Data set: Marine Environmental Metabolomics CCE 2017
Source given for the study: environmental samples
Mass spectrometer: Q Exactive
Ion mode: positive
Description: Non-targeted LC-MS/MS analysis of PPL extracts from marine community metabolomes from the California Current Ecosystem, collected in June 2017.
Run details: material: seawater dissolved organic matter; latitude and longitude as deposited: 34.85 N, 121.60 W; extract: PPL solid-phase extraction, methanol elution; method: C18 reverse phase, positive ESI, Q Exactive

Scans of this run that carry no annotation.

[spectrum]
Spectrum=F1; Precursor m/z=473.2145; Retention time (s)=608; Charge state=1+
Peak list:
121.1010 (100)
109.1012 (92)
157.1016 (91)
119.0858 (91)
437.1931 (78)
81.0701 (77)
171.1169 (74)
123.0803 (74)
107.0856 (72)
147.1166 (71)
95.0854 (65)
223.1489 (63)
145.1014 (59)
187.1127 (59)
441.1837 (58)
109.0645 (58)
159.1169 (57)
213.1281 (55)
330.9557 (55)
201.1291 (53)
159.0801 (53)
423.2589 (52)
137.0968 (49)
93.0703 (49)
334.3986 (48)
217.1234 (46)
135.1174 (45)
279.1376 (45)
177.0925 (45)
141.0910 (44)
143.0858 (44)
288.2734 (44)
335.1988 (43)
414.9807 (43)
153.0545 (41)

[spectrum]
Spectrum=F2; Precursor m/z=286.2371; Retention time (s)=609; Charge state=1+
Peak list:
156.1021 (100)
128.1070 (46)
174.1125 (13)

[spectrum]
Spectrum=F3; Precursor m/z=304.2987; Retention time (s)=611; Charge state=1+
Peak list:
304.2994 (100)
91.0543 (38)
212.2374 (25)

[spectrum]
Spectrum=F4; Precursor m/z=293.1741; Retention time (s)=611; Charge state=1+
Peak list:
237.1122 (100)
209.1174 (61)
181.0494 (24)
191.1067 (20)
153.0548 (14)
219.1021 (11)
111.0440 (7)
293.1740 (5)
265.1797 (5)
181.1226 (4)
195.1013 (4)
95.0855 (4)
163.1116 (4)
163.0387 (4)
149.0960 (3)
83.0493 (3)

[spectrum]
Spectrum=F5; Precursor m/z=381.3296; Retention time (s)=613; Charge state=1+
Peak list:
381.3298 (100)
145.0427 (20)
129.0478 (12)
363.3191 (6)
365.2971 (4)
347.2881 (2)
131.0270 (2)
113.0166 (2)
147.0216 (1)
133.1009 (1)
145.1013 (1)

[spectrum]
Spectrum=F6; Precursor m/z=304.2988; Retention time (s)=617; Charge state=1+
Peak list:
304.2993 (100)
91.0542 (28)
212.2374 (20)
80.0495 (4)

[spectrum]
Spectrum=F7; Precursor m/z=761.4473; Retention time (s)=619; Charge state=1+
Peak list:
535.4337 (100)
325.2344 (17)
761.4558 (10)
551.2472 (10)
285.2421 (4)

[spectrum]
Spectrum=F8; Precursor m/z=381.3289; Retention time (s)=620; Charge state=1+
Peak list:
381.3298 (100)
145.0428 (18)
129.0478 (14)
363.3195 (7)
365.2976 (5)
347.2894 (2)
131.0270 (2)
147.0218 (1)
119.0856 (1)
107.0858 (1)
113.0161 (1)
147.1168 (1)
81.0701 (1)
159.1171 (1)
175.1106 (1)
105.0701 (1)

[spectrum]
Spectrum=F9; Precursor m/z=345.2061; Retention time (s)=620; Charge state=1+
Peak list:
345.2052 (100)
313.1793 (69)
241.1224 (41)
213.1274 (13)
285.1844 (12)
171.1171 (12)
225.1652 (9)
253.1582 (9)
95.0857 (8)
299.2007 (8)
327.1944 (8)
121.1011 (7)
267.1749 (5)
119.0859 (5)
313.1432 (4)
281.1534 (4)
113.0964 (4)
133.1013 (4)
271.1697 (4)
197.1321 (4)
107.0854 (4)
185.1329 (4)
295.1696 (4)
225.1282 (4)
285.1499 (4)
169.1016 (4)
145.1014 (4)
149.0965 (4)
109.1013 (3)
235.1486 (3)
183.1170 (3)
147.1171 (3)
81.0700 (3)
173.0963 (3)
239.1795 (3)
83.0858 (3)

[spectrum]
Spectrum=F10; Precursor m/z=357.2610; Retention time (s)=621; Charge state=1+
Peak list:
357.2614 (100)
293.0467 (61)
233.0260 (37)
275.0361 (22)
251.0364 (14)
316.0630 (8)

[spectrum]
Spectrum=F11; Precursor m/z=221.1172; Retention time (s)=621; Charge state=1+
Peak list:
161.0961 (100)
165.0545 (71)
221.1172 (61)
179.1065 (58)
175.1116 (24)
203.1064 (21)
137.0596 (13)
133.1010 (4)
193.1221 (3)

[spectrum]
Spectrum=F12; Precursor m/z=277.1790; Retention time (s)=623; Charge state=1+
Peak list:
161.0962 (100)
203.1067 (79)
221.1174 (58)
175.1118 (26)
165.0547 (25)
179.1068 (15)
277.1818 (9)
219.1384 (9)
163.0754 (7)
161.0602 (4)
236.1732 (3)
137.0598 (3)

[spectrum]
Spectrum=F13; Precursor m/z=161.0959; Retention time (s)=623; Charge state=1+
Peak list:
161.0961 (100)
105.0699 (24)
133.1011 (22)
146.0728 (9)
133.0646 (5)
91.0543 (5)
119.0854 (4)
121.0650 (3)
131.0856 (2)
117.0696 (2)
93.0699 (2)
143.0854 (1)
128.0623 (1)
113.9635 (1)
103.0540 (1)
115.0542 (1)
88.0214 (1)

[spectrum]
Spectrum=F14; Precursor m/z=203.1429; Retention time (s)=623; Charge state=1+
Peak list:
203.1431 (100)
185.1324 (28)
170.1090 (11)
157.1013 (5)
119.0855 (2)
161.1324 (2)
161.0961 (2)
159.1168 (1)
143.0855 (1)

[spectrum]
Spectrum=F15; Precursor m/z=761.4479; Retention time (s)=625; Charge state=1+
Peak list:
535.4334 (100)
325.2348 (19)
551.2482 (13)
761.4586 (9)
285.2424 (5)
184.0739 (4)

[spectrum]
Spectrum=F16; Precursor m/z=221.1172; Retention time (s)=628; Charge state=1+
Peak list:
161.0962 (100)
221.1172 (64)
165.0546 (56)
179.1067 (49)
123.1167 (32)
175.1120 (24)
203.1064 (22)
95.0855 (15)
81.0700 (13)
137.0596 (12)
83.0493 (8)
109.1014 (8)
137.1323 (7)
133.1011 (7)
147.1167 (6)
203.1789 (5)
97.0647 (5)
193.1225 (5)
83.0856 (5)
107.0854 (5)
105.0698 (4)
163.1479 (4)
119.0855 (4)
121.1014 (4)
161.1325 (4)

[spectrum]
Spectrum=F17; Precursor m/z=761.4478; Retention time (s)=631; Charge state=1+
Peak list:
535.4331 (100)
325.2339 (19)
551.2482 (10)
761.4521 (9)
184.0727 (6)
285.2423 (3)

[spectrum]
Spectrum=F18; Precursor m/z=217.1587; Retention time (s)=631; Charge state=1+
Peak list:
217.1589 (100)
199.1481 (18)
184.1246 (11)
133.1011 (8)
80.9480 (6)
175.1481 (6)
171.1165 (4)
157.1011 (2)
90.9768 (2)
119.0856 (2)
175.1120 (1)
159.1169 (1)
161.0965 (1)
181.0500 (1)
174.1035 (1)
170.1087 (1)

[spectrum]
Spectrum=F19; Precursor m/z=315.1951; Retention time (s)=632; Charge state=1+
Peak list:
315.1958 (100)
259.1329 (55)
203.0708 (36)
153.1274 (26)
135.1169 (22)
113.0593 (15)
283.1693 (12)
85.0650 (12)
171.1384 (10)
95.0858 (9)
93.0701 (9)
255.1755 (8)
171.1172 (8)
159.1174 (8)
107.0855 (8)
95.0494 (8)
297.1842 (7)
121.1014 (7)
203.0504 (5)
131.0703 (5)
97.0648 (4)
83.0857 (4)
269.1906 (4)
91.0543 (4)
213.1282 (4)
145.1012 (4)
187.1114 (4)
199.1501 (4)
241.1599 (3)
157.1024 (3)
187.1489 (3)
237.1641 (3)
143.0852 (3)
209.1323 (3)
105.0703 (3)
195.1165 (3)

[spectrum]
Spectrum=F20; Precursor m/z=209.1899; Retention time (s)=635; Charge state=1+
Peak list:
209.1899 (100)
97.0648 (16)
125.0961 (11)
111.0806 (10)
139.1119 (9)
117.9595 (8)
83.0492 (8)
107.0855 (6)
95.0857 (5)
121.1011 (5)
153.1274 (4)
93.0699 (4)
109.1014 (4)
135.9700 (4)
135.1165 (3)
191.1791 (3)
83.0856 (3)
81.0699 (1)
97.1012 (1)
150.0663 (1)
123.1168 (1)
167.1432 (1)
91.0544 (1)
135.0800 (1)
79.0544 (1)
158.9859 (1)
82.9449 (1)
133.1010 (1)
85.1013 (1)
151.1481 (1)
153.0909 (1)
151.1123 (1)
81.0742 (1)
137.1316 (1)
99.0802 (1)

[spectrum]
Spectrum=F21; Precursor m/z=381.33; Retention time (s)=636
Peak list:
381.3297 (100)
145.0429 (18)
129.0478 (13)
363.3200 (6)
365.2993 (4)
347.2877 (3)
131.0269 (2)
113.0162 (1)
147.0224 (1)
95.0856 (1)
119.0858 (1)
107.0856 (1)
95.0157 (1)
109.1010 (1)

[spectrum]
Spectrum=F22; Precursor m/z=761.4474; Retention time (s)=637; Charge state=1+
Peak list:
535.4332 (100)
325.2347 (20)
551.2507 (12)
184.0735 (5)

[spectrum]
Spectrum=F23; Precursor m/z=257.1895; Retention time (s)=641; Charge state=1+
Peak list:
173.1325 (100)
257.1899 (56)
131.0856 (48)
135.1168 (44)
133.1012 (42)
145.1012 (34)
215.1796 (25)
123.0804 (23)
105.0699 (21)
201.1273 (18)
161.1326 (18)
171.1169 (17)
95.0855 (16)
159.1169 (16)
125.0961 (14)
107.0855 (13)
187.1481 (12)
119.0856 (9)
173.0969 (8)
229.1951 (8)
157.1013 (8)
121.1011 (7)
239.1795 (6)
147.1168 (6)
93.0700 (6)
137.0961 (6)
199.1477 (5)
187.1120 (5)
185.1325 (5)
162.1402 (5)
109.1010 (5)
183.1167 (4)
197.1323 (4)
215.1463 (4)
159.0805 (4)
228.1514 (3)

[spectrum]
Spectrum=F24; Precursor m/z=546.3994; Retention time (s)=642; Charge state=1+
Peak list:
89.0597 (100)
133.0859 (81)
291.2312 (50)
121.0648 (39)
165.0912 (32)
177.1125 (28)
247.2056 (25)
85.1013 (23)
403.2324 (23)
529.3715 (19)
87.0441 (13)
209.1174 (12)
147.0806 (11)
335.2584 (9)
163.1120 (9)
93.0701 (8)
447.3450 (4)
149.0965 (4)
177.1270 (4)
135.0804 (3)
91.0543 (3)
131.0702 (3)
191.1069 (3)
119.0858 (3)

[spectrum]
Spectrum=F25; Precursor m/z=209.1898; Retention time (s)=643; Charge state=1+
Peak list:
209.1900 (100)
111.0804 (45)
95.0855 (16)
113.0960 (9)
85.1013 (8)
97.0648 (7)
93.0699 (6)
107.0855 (5)
81.0700 (4)
153.1275 (3)
121.1012 (3)
83.0856 (3)
135.1168 (3)
109.1012 (3)
125.0960 (2)
97.1011 (2)
191.1791 (2)
83.0494 (1)
139.1118 (1)

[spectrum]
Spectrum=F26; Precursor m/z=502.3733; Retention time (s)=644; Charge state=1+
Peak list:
89.0598 (100)
133.0859 (74)
121.0647 (68)
359.2068 (48)
165.0910 (46)
291.2310 (34)
485.3496 (26)
85.1014 (18)
149.0963 (17)
209.1172 (16)
177.1123 (16)
247.2059 (15)
147.0808 (8)
447.3495 (8)
93.0700 (7)
163.1126 (7)
107.0857 (7)
87.0442 (6)
135.0808 (6)
81.0701 (6)
95.0854 (5)
109.1013 (5)
264.0732 (4)
137.1473 (4)
124.8936 (4)
90.0262 (4)
265.9851 (4)
219.1735 (4)
444.9000 (4)
105.0695 (3)
82.9295 (3)

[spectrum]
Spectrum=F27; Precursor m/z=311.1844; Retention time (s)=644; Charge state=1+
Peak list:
209.1171 (100)
237.1122 (83)
255.1218 (20)
293.2469 (10)
95.0857 (9)
153.0548 (8)
293.1763 (8)
81.0700 (8)
121.1009 (6)
109.1014 (6)
275.2375 (6)
107.0857 (6)
97.1012 (4)
135.1170 (4)
83.0857 (4)
191.1068 (3)
97.0647 (3)

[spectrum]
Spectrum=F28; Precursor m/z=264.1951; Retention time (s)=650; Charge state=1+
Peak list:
223.2059 (100)
264.1960 (30)
152.0707 (29)
137.0471 (8)
125.0961 (8)
153.1273 (4)

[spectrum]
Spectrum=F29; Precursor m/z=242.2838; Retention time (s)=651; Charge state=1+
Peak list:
242.2843 (100)
85.1013 (13)

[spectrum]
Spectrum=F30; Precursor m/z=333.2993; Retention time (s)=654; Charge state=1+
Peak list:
89.0598 (100)
151.0966 (57)
85.1013 (53)
133.0859 (18)
107.0704 (5)
99.1169 (4)
122.9788 (4)
104.9682 (3)

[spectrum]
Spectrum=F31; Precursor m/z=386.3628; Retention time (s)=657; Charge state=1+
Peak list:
336.3258 (100)
319.2997 (93)
95.0857 (85)
97.1013 (81)
368.3523 (67)
81.0700 (63)
83.0857 (55)
144.0656 (54)
109.1012 (44)
123.1168 (39)
301.2901 (37)
111.1168 (32)
121.1013 (28)
176.0919 (27)
116.0706 (23)
135.1170 (23)
133.1011 (22)
161.1328 (21)
107.0857 (21)
147.1169 (19)
93.0697 (18)
114.0917 (13)
323.2959 (12)
354.3376 (12)
137.1327 (11)
85.1013 (10)
84.0448 (10)
119.0858 (8)
156.1389 (8)
111.0804 (8)
125.1324 (8)
149.1326 (7)
125.0963 (7)
158.0823 (6)
142.1226 (6)
126.0909 (6)

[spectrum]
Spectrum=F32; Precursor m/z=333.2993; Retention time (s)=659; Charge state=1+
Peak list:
89.0598 (100)
151.0966 (52)
85.1013 (31)
133.0859 (17)
107.0704 (7)

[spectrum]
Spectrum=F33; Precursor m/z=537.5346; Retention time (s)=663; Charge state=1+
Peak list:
282.2787 (100)
281.2947 (31)
299.3051 (23)
537.5350 (8)

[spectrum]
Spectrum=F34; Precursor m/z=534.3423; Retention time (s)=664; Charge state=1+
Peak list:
237.1122 (100)
209.1173 (86)
517.3160 (28)
461.2533 (21)
293.1744 (18)
181.0493 (8)
191.1065 (5)
153.0545 (5)
219.1018 (4)
207.1381 (4)

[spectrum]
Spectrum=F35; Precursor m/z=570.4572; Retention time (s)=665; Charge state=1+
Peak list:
89.0598 (100)
133.0859 (50)
177.1126 (23)
85.1013 (17)
117.0910 (9)
553.4265 (8)
371.2302 (5)
87.0444 (4)
227.2012 (4)
107.0702 (3)
271.2615 (3)

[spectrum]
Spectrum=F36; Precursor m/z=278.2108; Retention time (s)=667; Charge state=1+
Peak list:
278.2111 (100)
166.0863 (62)
151.0628 (20)
237.2210 (3)

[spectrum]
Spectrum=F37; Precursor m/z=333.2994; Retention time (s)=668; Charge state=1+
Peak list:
89.0598 (100)
151.0966 (34)
85.1013 (26)
133.0859 (19)
107.0704 (6)

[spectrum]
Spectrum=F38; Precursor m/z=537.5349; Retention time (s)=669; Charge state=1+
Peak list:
282.2787 (100)
281.2946 (28)
299.3051 (17)
537.5365 (6)

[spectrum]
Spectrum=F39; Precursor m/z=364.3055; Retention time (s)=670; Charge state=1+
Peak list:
89.0598 (100)
151.0967 (81)
133.0861 (35)
85.1013 (28)
319.2846 (26)
179.0912 (15)
107.0704 (8)
347.2778 (4)
161.0814 (4)
117.0545 (3)

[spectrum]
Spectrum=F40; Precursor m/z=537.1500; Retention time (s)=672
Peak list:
282.2787 (100)
281.2946 (29)
299.3051 (22)
355.0699 (12)
91.0574 (7)
285.0091 (6)
223.0638 (4)
299.0609 (3)
